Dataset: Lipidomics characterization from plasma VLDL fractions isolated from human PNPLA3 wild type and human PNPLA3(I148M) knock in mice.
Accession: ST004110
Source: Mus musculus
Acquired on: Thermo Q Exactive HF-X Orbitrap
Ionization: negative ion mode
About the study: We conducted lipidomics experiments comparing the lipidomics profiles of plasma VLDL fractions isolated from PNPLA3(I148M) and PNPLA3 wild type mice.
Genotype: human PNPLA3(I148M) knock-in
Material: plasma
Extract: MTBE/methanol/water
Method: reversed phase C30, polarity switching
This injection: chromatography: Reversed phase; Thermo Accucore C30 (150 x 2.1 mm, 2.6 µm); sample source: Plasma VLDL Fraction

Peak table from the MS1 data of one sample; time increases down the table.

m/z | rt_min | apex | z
244.1139 | 6.69 | 7.4e4 | -
616.8699 | 6.70 | 2.8e5 | -
281.2492 | 6.70 | 1.9e5 | -
576.8825 | 6.70 | 1.9e5 | -
548.9481 | 6.70 | 1.8e5 | -
644.8044 | 6.70 | 1.5e5 | -
224.8771 | 6.70 | 1.3e5 | -
585.9096 | 6.70 | 1.3e5 | -
612.8400 | 6.70 | 8.2e4 | -
702.8037 | 6.70 | 7.5e4 | -
668.8420 | 6.72 | 1.4e5 | -
619.8705 | 6.72 | 1.3e5 | -
607.8519 | 6.72 | 1.2e5 | -
249.9640 | 6.72 | 1.2e5 | -
381.1745 | 6.72 | 1.1e5 | -
569.8963 | 6.72 | 7.4e4 | -
235.9193 | 6.73 | 7.3e4 | -
219.0983 | 6.73 | 7.3e4 | -
249.1178 | 6.76 | 9.7e4 | -
331.9729 | 6.78 | 1.1e5 | -
224.8726 | 6.79 | 1.1e5 | -
248.7294 | 6.84 | 9.3e4 | -
236.9297 | 6.87 | 7.3e4 | -
249.9640 | 6.90 | 9.2e4 | -
249.2142 | 6.91 | 7.5e4 | -
362.9417 | 6.94 | 8.9e4 | -
353.9548 | 7.01 | 9.0e4 | -
249.9639 | 7.07 | 1.1e5 | -
212.9649 | 7.07 | 8.9e4 | -
236.9298 | 7.09 | 8.6e4 | -
650.8323 | 7.09 | 6.9e4 | -
815.6058 | 7.09 | 6.9e4 | -
248.8302 | 7.10 | 1.2e5 | -
249.1157 | 7.12 | 9.5e4 | -
242.1766 | 7.12 | 9.0e4 | -
248.7300 | 7.13 | 9.1e4 | -
530.9349 | 7.13 | 7.5e4 | -
248.9368 | 7.15 | 1.5e5 | -
372.1140 | 7.15 | 8.5e4 | -
399.9604 | 7.16 | 8.6e4 | -
571.8935 | 7.16 | 7.1e4 | -
243.0604 | 7.16 | 7.0e4 | -
692.7814 | 7.18 | 9.2e4 | -
747.6181 | 7.22 | 2.4e5 | -
224.8710 | 7.22 | 9.0e4 | -
581.3636 | 7.24 | 2.3e5 | 1
533.2927 | 7.24 | 2.0e5 | -
743.5954 | 7.24 | 1.2e5 | -
249.9639 | 7.24 | 1.1e5 | -
666.8453 | 7.24 | 9.9e4 | -
494.8530 | 7.24 | 7.5e4 | -
468.3032 | 7.25 | 1.6e5 | -
601.2802 | 7.25 | 8.6e4 | -
229.0508 | 7.25 | 7.8e4 | -
762.6023 | 7.26 | 1.1e5 | -
491.3208 | 7.26 | 9.9e4 | -
587.9068 | 7.28 | 8.1e4 | -
210.8839 | 7.29 | 9.8e4 | -
736.5859 | 7.29 | 9.3e4 | -
224.8756 | 7.31 | 1.1e5 | -
250.1599 | 7.31 | 9.6e4 | -
571.8935 | 7.31 | 8.2e4 | -
248.9493 | 7.32 | 2.6e5 | -
267.0679 | 7.32 | 8.5e4 | -
325.1843 | 7.32 | 6.9e4 | -
619.8706 | 7.34 | 9.0e4 | -
607.8524 | 7.34 | 7.2e4 | -
224.8722 | 7.37 | 1.2e5 | -
249.9639 | 7.37 | 9.9e4 | -
249.1167 | 7.37 | 9.8e4 | -
737.5818 | 7.37 | 8.8e4 | -
727.6496 | 7.38 | 8.9e4 | -
598.9223 | 7.38 | 8.1e4 | -
236.9298 | 7.40 | 7.1e4 | -
331.9730 | 7.43 | 1.6e5 | -
226.9657 | 7.43 | 1.2e5 | -
346.9974 | 7.44 | 9.5e4 | -
362.9412 | 7.44 | 8.1e4 | -
589.9039 | 7.50 | 7.3e4 | -
362.8760 | 7.52 | 8.0e4 | -
584.8412 | 7.53 | 8.7e4 | -
249.1202 | 7.54 | 9.7e4 | -
372.1139 | 7.54 | 6.9e4 | -
743.5961 | 7.59 | 1.4e5 | 1
542.8539 | 7.60 | 8.2e4 | -
294.9539 | 7.60 | 7.9e4 | -
244.1138 | 7.60 | 7.5e4 | -
735.5829 | 7.62 | 1.6e5 | -
600.9195 | 7.62 | 7.9e4 | -
644.8047 | 7.62 | 7.3e4 | -
838.9486 | 7.62 | 7.2e4 | -
249.0063 | 7.63 | 3.3e5 | -
572.8221 | 7.63 | 7.3e4 | -
248.9405 | 7.65 | 3.3e5 | -
210.8839 | 7.65 | 1.0e5 | -
376.0679 | 7.65 | 7.9e4 | -
248.9448 | 7.66 | 3.4e5 | -
467.3206 | 7.66 | 1.3e5 | -
359.1079 | 7.66 | 9.7e4 | -
243.0605 | 7.66 | 8.2e4 | -
